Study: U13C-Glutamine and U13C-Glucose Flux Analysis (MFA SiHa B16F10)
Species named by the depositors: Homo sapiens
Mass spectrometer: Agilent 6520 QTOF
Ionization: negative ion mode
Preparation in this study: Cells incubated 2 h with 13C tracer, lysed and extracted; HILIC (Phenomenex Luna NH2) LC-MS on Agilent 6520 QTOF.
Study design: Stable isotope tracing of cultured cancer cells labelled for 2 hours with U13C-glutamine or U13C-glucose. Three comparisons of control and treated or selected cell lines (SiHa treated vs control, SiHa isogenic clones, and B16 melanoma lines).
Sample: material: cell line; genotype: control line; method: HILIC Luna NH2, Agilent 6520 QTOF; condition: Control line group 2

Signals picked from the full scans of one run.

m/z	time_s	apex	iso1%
278.133	886	2.0e3	-
118.953	886	2.0e3	-
279.137	886	1.2e3	-
253.022	886	1.1e3	-
257.113	886	1.1e3	-
666.158	886	1.1e3	-
379.994	886	1.0e3	-
548.191	887	2.3e3	29
441.132	888	1.3e3	-
390.134	888	1.2e3	-
581.367	888	9.7e2	-
644.177	889	2.4e3	-
256.895	889	1.9e3	-
154.061	889	1.5e3	-
218.910	889	1.2e3	-
356.023	890	3.2e3	-
358.015	890	1.6e3	-
443.111	890	1.4e3	-
263.006	892	1.6e3	-
60.994	892	1.1e3	-
291.111	895	1.2e3	-
274.899	896	1.0e3	-
285.046	896	1.0e3	-
292.123	899	1.3e3	-
276.117	899	9.8e2	-
258.041	900	1.1e3	-
432.262	901	1.4e3	-
214.922	902	1.5e3	-
288.911	904	2.3e3	-
193.056	904	1.3e3	-
249.033	905	1.5e3	-
283.264	905	1.5e3	-
325.021	905	1.5e3	-
196.991	906	9.7e2	-
233.924	907	2.9e3	-
314.021	907	9.8e2	-
173.107	907	9.5e2	-
150.934	908	1.5e3	-
188.939	908	1.3e3	-
186.972	908	1.0e3	-
239.017	909	1.9e3	-
176.980	909	1.9e3	-
253.020	909	1.5e3	-
405.163	909	1.3e3	-
314.025	911	1.1e3	-
311.901	911	9.7e2	-
442.113	912	3.1e3	-
288.908	913	2.3e3	-
234.922	914	2.4e3	-
448.271	914	9.8e2	-
241.058	915	9.9e2	-
260.090	916	1.0e3	-
431.226	917	1.1e3	-
132.935	918	1.3e3	-
227.201	918	1.1e3	-
260.085	918	1.0e3	-
177.035	919	2.2e3	-
313.092	919	1.6e3	-
351.043	919	9.7e2	-
254.077	920	1.5e3	-
641.206	920	1.5e3	40
277.110	920	1.2e3	-
436.969	920	1.2e3	-
208.934	921	3.4e3	-
332.071	921	3.1e3	-
128.035	921	1.7e3	-
146.040	921	1.4e3	-
431.234	921	1.2e3	-
318.076	921	1.1e3	-
361.189	921	9.8e2	-
195.033	922	1.7e3	-
160.007	922	1.5e3	-
637.146	922	1.5e3	-
228.097	922	1.5e3	-
293.891	922	1.4e3	-
352.045	922	1.4e3	-
667.187	922	1.4e3	48
214.915	922	1.3e3	-
635.142	922	1.2e3	41
211.081	922	1.1e3	-
344.032	923	2.8e3	-
276.100	923	2.1e3	-
346.039	923	1.7e3	-
366.016	923	1.3e3	-
130.042	923	1.1e3	-
154.028	924	2.1e3	-
346.035	924	1.6e3	-
192.066	924	1.4e3	-
461.287	924	1.0e3	-
350.040	925	2.9e3	-
273.092	925	2.0e3	-
288.067	925	1.4e3	-
255.233	925	1.4e3	-
638.150	925	1.1e3	-
1029.437	927	1.1e3	61
514.217	928	2.0e3	51
297.039	928	1.0e3	-
391.006	928	9.9e2	-
315.183	928	9.7e2	-
275.102	929	3.1e3	-
662.142	929	1.1e3	-
198.955	929	9.4e2	-
199.969	930	3.3e3	-
356.048	930	2.3e3	-
195.038	930	1.5e3	-
660.131	930	1.2e3	-
277.115	930	1.1e3	-
211.077	930	1.0e3	-
375.031	931	3.5e3	-
173.077	931	1.3e3	-
227.201	931	1.0e3	-
296.050	932	1.2e3	-
337.896	932	1.1e3	-
406.243	932	1.0e3	-
195.036	933	1.5e3	-
605.993	933	1.4e3	-
267.092	934	3.5e3	-
293.890	934	1.4e3	-
325.166	935	1.1e3	-
278.049	935	1.0e3	-
604.991	936	2.7e3	-
174.059	936	1.8e3	-
405.157	936	1.5e3	-
461.290	937	1.2e3	-
137.935	937	1.0e3	-
285.094	938	1.5e3	-
193.056	938	1.2e3	-
245.113	939	3.6e3	-
233.048	939	1.8e3	-
352.859	939	1.5e3	-
325.023	939	1.1e3	-
259.122	940	1.2e3	-
239.059	941	2.5e3	-
351.100	941	2.0e3	-
230.136	942	2.3e3	-
454.112	942	1.9e3	-
473.290	942	1.2e3	-
211.075	942	1.2e3	-
389.076	942	9.5e2	-
273.122	943	2.3e3	-
210.927	943	2.2e3	-
585.034	943	1.3e3	31
335.901	943	1.1e3	-
228.125	943	1.1e3	-
404.230	943	1.0e3	-
288.910	944	2.3e3	-
603.042	944	1.8e3	44
351.096	944	1.7e3	-
287.910	944	1.4e3	-
364.889	944	1.3e3	-
371.047	944	1.1e3	-
266.150	944	1.0e3	-
271.096	945	1.6e3	-
294.891	945	1.5e3	-
157.122	945	1.5e3	-
318.147	945	1.3e3	-
254.958	945	1.3e3	-
311.903	945	9.7e2	-
203.067	946	2.8e3	-
271.098	946	1.3e3	-
334.095	946	1.0e3	-
188.939	947	1.4e3	-
270.881	947	1.1e3	-
146.040	948	1.4e3	-
214.914	948	1.4e3	-
357.092	948	1.3e3	-
122.970	949	2.0e3	-
191.064	949	1.9e3	-
189.056	950	3.5e3	-
283.264	950	1.5e3	-
233.066	951	2.7e3	-
120.037	951	2.2e3	-
193.063	951	1.5e3	-
691.975	951	1.3e3	-
1030.013	951	1.3e3	-
461.287	951	1.2e3	-
261.127	951	1.1e3	-
350.100	951	9.6e2	-
261.069	952	1.9e3	-
176.929	952	1.7e3	-
158.037	953	9.9e2	-
131.053	954	3.5e3	-
192.068	954	3.1e3	-
337.898	955	9.7e2	-
134.063	956	2.5e3	-
227.199	956	1.1e3	-
283.262	956	1.0e3	-
88.041	957	2.3e3	-
232.060	957	1.2e3	-
156.031	957	1.2e3	-
204.912	957	1.0e3	-
232.010	958	3.0e3	-
165.059	958	2.1e3	-
173.078	958	1.4e3	-
144.067	958	1.2e3	-
145.097	958	1.2e3	-
114.021	959	2.2e3	-
208.029	959	1.2e3	-
208.068	959	1.2e3	-
187.097	960	1.7e3	-
